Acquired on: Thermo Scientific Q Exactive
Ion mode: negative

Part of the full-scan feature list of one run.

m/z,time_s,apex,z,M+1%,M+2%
131.043,195,3.2e4,-,-,-
132.094,196,1.2e5,-,-,-
185.154,196,6.8e4,-,-,-
242.078,196,4.8e4,-,-,-
283.164,196,3.7e4,-,-,-
183.963,196,3.6e4,-,-,-
375.202,196,3.5e4,-,-,-
293.176,197,1.5e5,-,-,-
136.991,197,8.7e4,-,-,-
156.005,197,6.5e4,-,-,-
269.212,197,8.4e4,-,-,-
156.001,198,1.3e5,-,-,-
181.135,198,7.2e4,-,-,-
376.085,198,4.7e4,-,-,-
253.144,198,3.4e4,-,-,-
143.108,198,2.8e5,-,-,-
398.067,198,5.1e4,-,-,-
140.964,199,9.0e4,-,-,-
141.070,200,1.2e5,-,-,-
207.081,200,1.1e5,-,-,-
106.041,200,1.1e5,-,-,-
156.998,200,1.0e5,-,-,-
155.064,200,3.1e4,-,-,-
199.170,201,2.6e5,1,14,-
151.040,201,1.8e5,-,-,-
281.248,201,9.9e4,-,-,-
301.217,201,8.5e4,-,-,-
163.076,201,3.2e4,-,-,-
232.979,201,3.2e4,-,-,-
117.929,201,9.3e4,-,-,-
161.936,201,7.8e4,-,-,-
80.917,201,5.6e4,-,-,-
131.043,201,4.8e4,-,-,-
340.924,201,3.1e4,-,-,-
142.925,202,6.3e4,-,-,-
115.921,202,4.5e4,-,-,-
259.073,202,4.0e4,-,-,-
171.139,203,1.9e5,-,-,-
115.077,204,2.5e5,-,-,-
238.095,204,1.9e5,-,-,-
180.033,204,6.3e4,-,-,-
130.104,204,4.1e4,-,-,-
295.050,204,3.4e4,-,-,-
158.939,205,2.8e5,-,-,-
126.056,205,1.8e5,-,-,-
157.006,205,4.0e4,-,-,-
250.145,205,3.5e4,-,-,-
130.039,206,1.5e5,-,-,-
213.186,206,4.8e4,-,-,-
255.196,206,3.4e4,-,-,-
141.071,207,1.4e5,-,-,-
144.067,207,8.6e4,-,-,-
154.947,207,8.6e4,-,-,-
239.087,207,9.6e4,-,-,-
362.106,207,4.1e4,-,-,-
260.122,207,3.3e4,-,-,-
144.111,207,3.1e4,-,-,-
150.039,208,9.9e4,-,-,-
83.001,208,5.3e4,-,-,-
402.359,208,4.6e4,-,-,-
319.094,209,4.7e4,-,-,-
295.040,209,4.1e4,-,-,-
140.994,209,3.3e4,-,-,-
187.107,210,3.5e4,-,-,-
149.047,211,1.2e5,-,-,-
230.047,211,9.1e4,-,-,-
384.088,211,5.5e4,-,-,-
158.941,211,3.6e4,-,-,-
277.084,211,3.8e4,-,-,-
140.962,212,8.0e4,-,-,-
146.046,213,7.0e4,-,-,-
123.962,213,7.0e4,-,-,-
130.039,213,2.2e5,-,-,-
164.058,213,7.8e4,-,-,-
149.061,213,4.6e4,-,-,-
129.092,214,1.2e5,-,-,-
102.056,214,6.3e4,-,-,-
176.984,214,3.7e4,-,-,-
205.160,216,5.7e4,-,-,-
84.022,216,3.8e4,-,-,-
79.957,216,3.2e5,-,-,-
120.987,216,3.8e4,-,-,-
165.034,217,2.5e5,-,-,-
109.041,217,1.3e5,-,-,-
164.984,218,6.1e4,-,-,-
121.031,219,1.0e5,-,-,-
130.135,219,3.5e5,1,6,-
136.017,221,7.4e4,-,-,-
130.135,222,3.5e5,-,-,-
83.050,223,3.3e4,-,-,-
130.135,224,2.4e5,-,-,-
360.071,224,3.2e4,-,-,-
83.001,225,5.8e4,-,-,-
116.112,225,3.9e4,-,-,-
181.009,225,3.6e4,-,-,-
121.073,225,3.3e4,-,-,-
120.987,225,3.1e4,-,-,-
83.001,227,6.3e4,-,-,-
105.046,227,4.4e4,-,-,-
241.156,227,3.2e4,-,-,-
187.003,229,3.3e4,-,-,-
337.044,229,1.3e5,-,-,-
83.050,229,3.5e4,-,-,-
81.953,230,8.5e4,-,-,-
243.010,230,4.9e4,-,-,-
419.957,230,4.7e4,-,-,-
521.033,230,7.9e4,-,-,-
543.015,230,5.3e4,-,-,-
525.664,230,3.6e4,-,-,-
353.007,230,3.5e4,-,-,-
250.025,230,3.3e4,-,-,-
103.004,232,2.8e5,-,-,-
150.023,232,1.7e5,-,-,-
105.019,232,4.0e4,-,-,-
106.981,232,1.3e5,-,-,-
251.018,232,6.2e4,-,-,-
125.004,233,1.6e5,-,-,-
124.991,233,1.4e5,-,-,-
418.000,233,9.0e4,-,-,-
119.050,233,8.8e4,-,-,-
499.051,233,5.2e4,-,-,-
564.997,233,3.5e4,-,-,-
272.007,233,4.0e4,-,-,-
187.072,233,3.7e4,-,-,-
341.979,233,3.5e4,-,-,-
80.965,233,3.4e4,-,-,-
164.035,234,3.1e5,-,-,-
141.070,234,1.9e5,-,-,-
137.987,234,5.2e4,-,-,-
121.031,235,1.4e5,-,-,-
208.025,235,5.2e4,-,-,-
176.093,235,1.6e5,-,-,-
120.980,235,4.0e4,-,-,-
193.025,235,3.9e4,-,-,-
83.050,235,3.4e4,-,-,-
273.000,237,8.2e4,-,-,-
310.996,237,5.0e4,-,-,-
122.025,238,8.4e4,-,-,-
327.063,238,5.4e4,-,-,-
141.071,238,2.0e5,-,-,-
183.004,239,3.5e5,-,-,-
210.999,239,1.5e5,-,-,-
168.013,240,4.3e4,-,-,-
163.040,241,8.3e4,-,-,-
116.112,241,6.5e4,-,-,-
225.052,241,3.6e4,-,-,-
262.069,242,9.0e4,-,-,-
119.026,242,3.3e4,-,-,-
124.051,245,2.3e5,-,-,-
141.070,245,2.2e5,-,-,-
130.135,245,8.2e4,-,-,-
180.144,245,3.5e4,-,-,-
140.964,247,2.1e5,-,-,-
124.052,247,1.7e5,-,-,-
130.040,247,7.0e4,-,-,-
120.987,247,3.3e4,-,-,-
164.000,250,4.4e4,-,-,-
148.906,252,1.0e5,-,-,-
141.071,255,2.0e5,-,-,-
130.136,255,4.8e4,-,-,-
118.969,255,3.7e4,-,-,-
83.050,255,3.3e4,-,-,-
119.026,256,3.8e4,-,-,-
182.920,257,5.6e4,-,-,-
210.015,258,7.6e4,-,-,-
182.921,258,9.4e4,-,-,-
253.031,259,6.8e4,-,-,-
138.020,259,2.6e5,-,-,-
222.015,259,2.1e5,-,-,-
226.012,259,4.2e4,-,-,-
103.025,260,5.3e4,-,-,-
146.908,262,3.6e5,-,-,-
196.025,262,4.0e4,-,-,-
120.019,262,3.4e4,-,-,-
83.050,262,3.4e4,-,-,-
222.096,263,4.2e4,-,-,-
163.015,263,3.9e4,-,-,-
153.031,263,3.8e4,-,-,-
231.124,263,3.3e4,-,-,-
359.208,263,3.1e4,-,-,-
156.060,263,3.1e4,-,-,-
166.014,263,2.3e5,-,-,-
119.947,263,4.2e4,-,-,-
327.181,263,3.3e4,-,-,-
124.052,264,3.0e5,-,-,-
141.071,264,2.4e5,-,-,-
335.171,264,7.1e4,-,-,-
139.076,264,5.8e4,-,-,-
155.083,264,5.1e4,-,-,-
85.004,264,4.7e4,-,-,-
118.969,264,3.9e4,-,-,-
170.082,264,3.6e4,-,-,-
159.887,265,1.7e5,-,-,-
148.906,265,1.6e5,-,-,-
165.038,265,1.4e5,-,-,-
217.108,265,1.3e5,-,-,-
203.092,265,1.1e5,-,-,-
180.030,265,1.1e5,-,-,-
165.030,265,9.6e4,-,-,-
137.991,265,7.5e4,-,-,-
